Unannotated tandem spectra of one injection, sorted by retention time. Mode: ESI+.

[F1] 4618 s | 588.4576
142.0831/33, 471.2735/12, 489.5515/14, 528.5306/12, 530.4518/23, 543.5303/13, 553.4438/12, 569.6721/9, 570.5546/100, 571.5238/41

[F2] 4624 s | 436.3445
100.1098/57, 323.0065/4, 324.0630/3, 324.9604/5, 337.2342/3, 376.2215/4, 391.2626/100, 417.3819/6, 418.3837/31, 419.3831/7

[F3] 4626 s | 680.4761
606.4618/9, 608.4938/6, 617.6755/5, 620.4924/6, 622.5294/8, 623.6673/5, 624.4660/38, 635.5670/7, 662.5052/100, 663.4741/31

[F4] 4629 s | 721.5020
184.0222/69, 185.0912/14, 578.6680/19, 589.6261/14, 661.5896/70, 663.5817/21, 664.5760/15, 685.5286/15, 703.1359/32, 703.8251/100

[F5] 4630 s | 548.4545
97.0641/4, 100.1116/100, 101.1147/10, 109.1007/4, 123.0790/3, 183.0594/3, 231.9770/3, 305.1339/3, 457.2887/3, 533.2851/3

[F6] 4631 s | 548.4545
306.2418/20, 418.3180/16, 448.3640/20, 449.3660/57, 488.5072/21, 490.4842/17, 503.4214/14, 529.5994/14, 530.4991/100, 531.4757/46

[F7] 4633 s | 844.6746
184.0290/100, 185.1341/2, 659.6559/5, 703.8408/2, 784.7537/4, 785.5062/3, 786.7021/2, 826.7552/29, 827.7620/4

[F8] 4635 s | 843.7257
184.0239/100, 587.6996/3, 758.7662/3, 781.9131/4, 783.3989/9, 784.5361/3, 785.7521/3, 808.0548/4, 825.7703/58, 826.7354/9

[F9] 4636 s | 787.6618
184.0608/100, 185.0756/3, 419.4976/2, 659.5914/2, 725.7930/2, 727.8597/4, 729.6719/3, 769.0948/5, 769.7887/37, 770.7380/6

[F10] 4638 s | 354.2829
103.0959/100, 175.0692/68, 266.9675/7, 336.3916/7, 337.2360/30

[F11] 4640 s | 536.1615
149.0440/53, 167.0544/13, 221.0830/11, 223.0622/10, 281.0495/72, 299.0601/100, 341.0157/10, 344.9742/23, 359.0264/14, 415.0343/45

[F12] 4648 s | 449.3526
141.1043/75, 142.1223/61, 143.1054/15, 289.2168/36, 290.2032/81, 291.1718/100, 308.2229/23, 309.2948/37, 431.3961/69, 433.1506/37

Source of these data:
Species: Mus musculus
Instrument: LTQ Orbitrap Velos Pro
Material: lung
Time: 7 days
Method: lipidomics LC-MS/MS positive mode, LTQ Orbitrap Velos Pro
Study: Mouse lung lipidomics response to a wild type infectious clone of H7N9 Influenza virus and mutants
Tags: omics, lipidomics, H7N9
